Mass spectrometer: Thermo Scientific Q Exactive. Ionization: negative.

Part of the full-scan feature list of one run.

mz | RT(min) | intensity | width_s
590.831 | 5.59 | 8.3e4 | 3
450.617 | 5.59 | 6.3e4 | 3
339.925 | 5.59 | 5.8e4 | 3
453.896 | 5.59 | 5.6e4 | 4
736.799 | 5.59 | 5.5e4 | 3
452.901 | 5.60 | 3.6e5 | 6
550.879 | 5.60 | 3.3e5 | 6
686.811 | 5.60 | 2.7e5 | 6
157.930 | 5.60 | 1.9e5 | 5
240.992 | 5.60 | 1.7e5 | 11
158.970 | 5.60 | 1.7e5 | 13
299.002 | 5.60 | 1.5e5 | 11
312.933 | 5.60 | 1.5e5 | 7
240.952 | 5.60 | 1.2e5 | 7
114.980 | 5.60 | 1.1e5 | 7
436.906 | 5.60 | 8.8e4 | 6
355.919 | 5.60 | 8.8e4 | 3
608.911 | 5.60 | 7.6e4 | 4
940.805 | 5.60 | 5.8e4 | 4
982.738 | 5.60 | 5.7e4 | 4
492.855 | 5.60 | 5.4e4 | 5
746.833 | 5.60 | 4.7e4 | 3
632.881 | 5.60 | 3.4e4 | 7
510.934 | 5.61 | 1.5e5 | 7
494.956 | 5.61 | 8.2e4 | 2
159.103 | 5.61 | 5.8e4 | 42
340.927 | 5.61 | 5.3e4 | 6
118.051 | 5.62 | 1.6e5 | 3
139.976 | 5.62 | 9.4e4 | 3
314.980 | 5.63 | 2.9e5 | 13
490.857 | 5.63 | 9.5e4 | 9
120.038 | 5.63 | 7.3e4 | 40
301.000 | 5.63 | 5.8e4 | 8
437.949 | 5.63 | 4.0e4 | 7
294.960 | 5.64 | 1.2e5 | 6
392.937 | 5.64 | 1.2e5 | 12
289.027 | 5.64 | 7.9e4 | 13
516.951 | 5.64 | 7.0e4 | 5
256.947 | 5.64 | 5.0e4 | 8
311.938 | 5.64 | 4.1e4 | 7
157.020 | 5.65 | 1.2e5 | 5
294.903 | 5.65 | 1.1e5 | 8
233.154 | 5.65 | 8.0e4 | 9
144.067 | 5.65 | 7.5e4 | 9
116.044 | 5.65 | 6.7e4 | 9
519.348 | 5.65 | 6.4e4 | 6
144.046 | 5.65 | 5.5e4 | 8
127.015 | 5.65 | 3.2e4 | 8
418.974 | 5.66 | 1.6e5 | 5
99.047 | 5.66 | 6.0e4 | 9
149.024 | 5.66 | 4.6e4 | 10
218.026 | 5.66 | 3.8e4 | 4
182.955 | 5.67 | 9.6e4 | 4
74.024 | 5.67 | 8.4e4 | 4
253.086 | 5.67 | 5.7e4 | 6
451.254 | 5.67 | 5.0e4 | 4
186.017 | 5.67 | 4.6e4 | 3
151.061 | 5.67 | 3.7e4 | 9
235.121 | 5.67 | 3.7e4 | 4
459.327 | 5.68 | 2.5e5 | 6
180.957 | 5.68 | 2.1e5 | 5
363.202 | 5.68 | 1.7e5 | 5
150.002 | 5.68 | 1.6e5 | 9
305.161 | 5.68 | 1.4e5 | 5
205.989 | 5.68 | 1.2e5 | 6
265.075 | 5.68 | 1.1e5 | 5
437.239 | 5.68 | 1.1e5 | 4
325.184 | 5.68 | 8.9e4 | 9
361.187 | 5.68 | 8.4e4 | 4
433.244 | 5.68 | 7.6e4 | 5
335.171 | 5.68 | 7.0e4 | 4
477.270 | 5.68 | 6.5e4 | 4
346.260 | 5.68 | 6.2e4 | 5
243.124 | 5.68 | 5.9e4 | 5
203.092 | 5.68 | 5.8e4 | 6
277.129 | 5.68 | 5.1e4 | 8
84.009 | 5.68 | 4.9e4 | 4
405.213 | 5.68 | 4.8e4 | 5
321.192 | 5.68 | 4.3e4 | 3
244.113 | 5.68 | 4.2e4 | 6
225.113 | 5.68 | 4.1e4 | 6
221.155 | 5.68 | 4.0e4 | 4
535.291 | 5.68 | 3.9e4 | 4
187.001 | 5.68 | 3.9e4 | 4
140.072 | 5.68 | 3.7e4 | 6
535.312 | 5.68 | 3.6e4 | 4
168.030 | 5.68 | 3.3e4 | 6
139.051 | 5.68 | 3.2e4 | 6
401.218 | 5.68 | 3.1e4 | 4
113.061 | 5.69 | 3.3e5 | 5
155.072 | 5.69 | 3.1e5 | 5
159.965 | 5.69 | 3.1e5 | 14
105.955 | 5.69 | 2.0e5 | 8
99.045 | 5.69 | 1.6e5 | 5
317.160 | 5.69 | 1.4e5 | 4
259.119 | 5.69 | 1.3e5 | 5
375.202 | 5.69 | 1.0e5 | 4
379.197 | 5.69 | 1.0e5 | 6
421.244 | 5.69 | 9.1e4 | 5
333.155 | 5.69 | 9.1e4 | 5
95.050 | 5.69 | 8.7e4 | 5
118.041 | 5.69 | 8.5e4 | 9
352.213 | 5.69 | 8.2e4 | 5
419.229 | 5.69 | 8.0e4 | 5
391.198 | 5.69 | 7.6e4 | 3
299.150 | 5.69 | 7.6e4 | 5
241.108 | 5.69 | 7.5e4 | 7
137.061 | 5.69 | 7.2e4 | 5
275.150 | 5.69 | 7.1e4 | 4
111.045 | 5.69 | 6.9e4 | 8
217.108 | 5.69 | 6.9e4 | 4
321.156 | 5.69 | 6.6e4 | 4
273.134 | 5.69 | 6.5e4 | 4
301.166 | 5.69 | 6.3e4 | 4
377.218 | 5.69 | 6.2e4 | 3
495.281 | 5.69 | 6.1e4 | 5
403.234 | 5.69 | 5.9e4 | 5
215.092 | 5.69 | 5.9e4 | 7
187.097 | 5.69 | 5.8e4 | 8
297.153 | 5.69 | 5.8e4 | 8
373.187 | 5.69 | 5.8e4 | 4
461.276 | 5.69 | 5.7e4 | 4
453.234 | 5.69 | 5.6e4 | 4
449.239 | 5.69 | 5.6e4 | 2
415.234 | 5.69 | 5.4e4 | 4
357.192 | 5.69 | 5.3e4 | 5
393.213 | 5.69 | 5.0e4 | 6
390.294 | 5.69 | 4.9e4 | 8
403.264 | 5.69 | 4.9e4 | 5
319.176 | 5.69 | 4.8e4 | 3
136.967 | 5.69 | 4.7e4 | 3
143.035 | 5.69 | 4.6e4 | 9
291.145 | 5.69 | 4.5e4 | 4
201.077 | 5.69 | 4.5e4 | 6
507.281 | 5.69 | 4.5e4 | 3
315.145 | 5.69 | 4.4e4 | 9
195.103 | 5.69 | 4.3e4 | 5
345.155 | 5.69 | 4.3e4 | 4
165.040 | 5.69 | 4.3e4 | 6
479.286 | 5.69 | 4.3e4 | 5
359.171 | 5.69 | 4.2e4 | 3
435.223 | 5.69 | 4.2e4 | 4
431.228 | 5.69 | 4.2e4 | 4
289.129 | 5.69 | 4.2e4 | 6
261.134 | 5.69 | 4.0e4 | 4
86.025 | 5.69 | 4.0e4 | 2
387.203 | 5.69 | 3.9e4 | 5
245.103 | 5.69 | 3.9e4 | 7
417.249 | 5.69 | 3.9e4 | 4
491.286 | 5.69 | 3.8e4 | 4
403.197 | 5.69 | 3.8e4 | 5
463.255 | 5.69 | 3.7e4 | 3
193.108 | 5.69 | 3.6e4 | 6
553.323 | 5.69 | 3.6e4 | 2
213.113 | 5.69 | 3.6e4 | 8
459.260 | 5.69 | 3.5e4 | 5
389.218 | 5.69 | 3.5e4 | 4
166.051 | 5.69 | 3.4e4 | 8
303.145 | 5.69 | 3.4e4 | 5
519.317 | 5.69 | 3.3e4 | 3
97.066 | 5.70 | 2.0e5 | 5
88.040 | 5.70 | 1.3e5 | 9
168.067 | 5.70 | 1.2e5 | 5
123.057 | 5.70 | 9.4e4 | 8
159.066 | 5.70 | 8.7e4 | 6
148.906 | 5.70 | 8.6e4 | 5
124.007 | 5.70 | 7.9e4 | 6
177.077 | 5.70 | 6.9e4 | 6
183.066 | 5.70 | 6.8e4 | 9
293.176 | 5.70 | 6.6e4 | 9
347.171 | 5.70 | 6.1e4 | 4
93.035 | 5.70 | 6.0e4 | 8
204.968 | 5.70 | 5.6e4 | 6
345.192 | 5.70 | 5.2e4 | 4
331.176 | 5.70 | 5.0e4 | 6
139.076 | 5.70 | 4.8e4 | 4
233.103 | 5.70 | 4.7e4 | 6
110.036 | 5.70 | 4.6e4 | 6
161.082 | 5.70 | 4.4e4 | 6
151.076 | 5.70 | 4.3e4 | 5
125.061 | 5.70 | 3.8e4 | 8
349.187 | 5.70 | 3.8e4 | 4
109.030 | 5.70 | 3.8e4 | 5
435.260 | 5.70 | 3.7e4 | 4
359.207 | 5.70 | 3.7e4 | 4
303.181 | 5.70 | 3.7e4 | 5
190.015 | 5.70 | 3.7e4 | 2
475.254 | 5.70 | 3.6e4 | 2
417.213 | 5.70 | 3.6e4 | 4
327.181 | 5.70 | 3.6e4 | 4
136.052 | 5.70 | 3.3e4 | 4
123.049 | 5.70 | 3.1e4 | 2
130.061 | 5.71 | 1.5e5 | 11
224.166 | 5.71 | 1.2e5 | 9
179.918 | 5.71 | 1.0e5 | 6
137.036 | 5.71 | 7.8e4 | 9
115.077 | 5.71 | 7.3e4 | 13
110.025 | 5.71 | 4.6e4 | 8
167.071 | 5.71 | 4.5e4 | 8
235.974 | 5.71 | 4.5e4 | 8
